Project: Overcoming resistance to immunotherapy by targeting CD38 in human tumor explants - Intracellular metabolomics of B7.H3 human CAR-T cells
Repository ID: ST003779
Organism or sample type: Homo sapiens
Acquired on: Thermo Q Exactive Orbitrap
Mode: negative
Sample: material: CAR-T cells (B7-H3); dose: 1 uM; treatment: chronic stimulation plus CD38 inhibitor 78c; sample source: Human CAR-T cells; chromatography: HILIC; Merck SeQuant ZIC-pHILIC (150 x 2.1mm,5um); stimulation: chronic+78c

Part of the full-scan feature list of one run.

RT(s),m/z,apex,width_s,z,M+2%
22,94.980,1.4e7,5,-,-
30,166.054,1.6e6,5,-,-
46,166.054,1.8e6,20,-,-
53,107.036,4.0e6,7,1,-
53,106.041,3.7e6,7,1,4
53,145.052,2.3e6,6,1,-
53,132.056,2.3e6,7,-,-
53,121.052,1.9e6,6,-,-
53,109.040,1.6e6,7,-,-
58,94.980,1.5e7,6,-,-
62,94.980,1.8e7,6,-,-
62,106.041,5.2e6,5,1,4
62,107.036,4.9e6,5,1,-
62,132.056,2.9e6,5,-,-
62,172.958,2.6e6,5,-,-
62,145.052,2.4e6,5,-,-
62,131.036,2.1e6,5,1,25
62,166.054,1.9e6,23,-,-
62,148.051,1.7e6,5,-,-
62,121.052,1.6e6,5,-,-
62,122.036,1.5e6,5,-,-
62,163.062,1.5e6,5,-,-
69,94.980,1.6e7,13,-,-
72,106.041,4.1e6,5,1,4
72,107.036,3.6e6,5,1,-
72,132.057,2.3e6,5,-,-
72,145.052,1.9e6,5,-,-
72,131.036,1.6e6,5,-,-
77,94.980,1.6e7,14,-,-
90,166.054,1.6e6,16,-,-
95,885.553,2.1e6,12,1,-
97,94.980,1.7e7,23,-,-
101,283.264,4.4e7,14,1,2
101,325.184,1.4e7,14,1,4
101,339.199,1.9e6,14,1,-
101,353.200,1.5e6,14,1,12
102,311.168,3.9e7,14,1,2
102,279.163,1.7e6,12,1,-
102,309.174,1.7e6,13,1,-
103,255.232,3.7e7,16,1,1
103,435.957,1.9e6,10,1,9
104,298.942,5.8e7,9,1,4
104,265.147,1.0e7,12,1,4
104,374.244,1.7e6,14,1,-
105,313.164,1.7e6,15,1,-
105,283.110,1.7e6,9,1,-
106,297.152,5.0e7,14,1,4
108,413.197,3.0e6,14,1,4
109,239.059,1.8e6,12,-,-
112,107.036,8.8e6,5,1,25
112,106.041,6.1e6,5,1,7
112,145.052,4.3e6,5,-,-
112,132.056,4.1e6,5,-,-
112,121.052,3.3e6,5,-,-
112,148.051,2.5e6,5,-,-
112,163.062,2.4e6,5,-,-
112,171.067,2.3e6,5,-,-
112,131.036,2.3e6,5,-,-
112,122.036,1.9e6,5,-,-
112,166.054,1.9e6,33,-,-
112,136.051,1.7e6,5,-,-
112,157.052,1.6e6,5,-,-
112,175.062,1.5e6,5,-,-
118,157.123,1.7e7,7,1,-
118,165.041,5.7e6,7,1,7
119,171.139,6.5e6,13,1,-
120,192.049,2.0e7,8,1,4
120,333.091,1.7e7,8,1,4
120,289.101,4.5e6,8,1,4
123,143.107,1.0e7,10,1,-
125,94.980,1.9e7,21,-,-
126,242.176,1.6e6,7,1,-
129,129.092,1.0e7,6,1,-
130,149.072,3.6e6,7,1,-
131,297.134,4.5e6,6,1,-
132,153.022,5.8e7,12,1,4
132,165.067,1.7e7,23,1,-
132,107.036,1.3e7,5,1,18
132,106.041,1.0e7,5,1,5
132,115.076,6.2e6,6,-,-
132,132.056,6.1e6,5,1,-
132,145.052,6.0e6,5,1,26
132,121.052,3.9e6,5,-,-
132,171.067,3.8e6,5,1,-
132,131.036,3.6e6,6,1,20
132,148.051,3.4e6,5,-,-
132,159.067,3.0e6,5,-,-
132,163.062,3.0e6,5,-,-
132,157.052,2.8e6,6,-,-
132,133.052,2.8e6,5,-,-
132,177.030,2.7e6,14,1,-
132,122.036,2.6e6,5,-,-
132,134.036,2.5e6,5,-,-
132,118.041,2.4e6,5,-,-
132,149.035,2.2e6,3,-,-
132,185.027,2.2e6,13,1,-
132,175.062,2.0e6,5,-,-
132,136.051,2.0e6,5,-,-
132,147.067,1.7e6,5,-,-
132,189.078,1.6e6,5,-,-
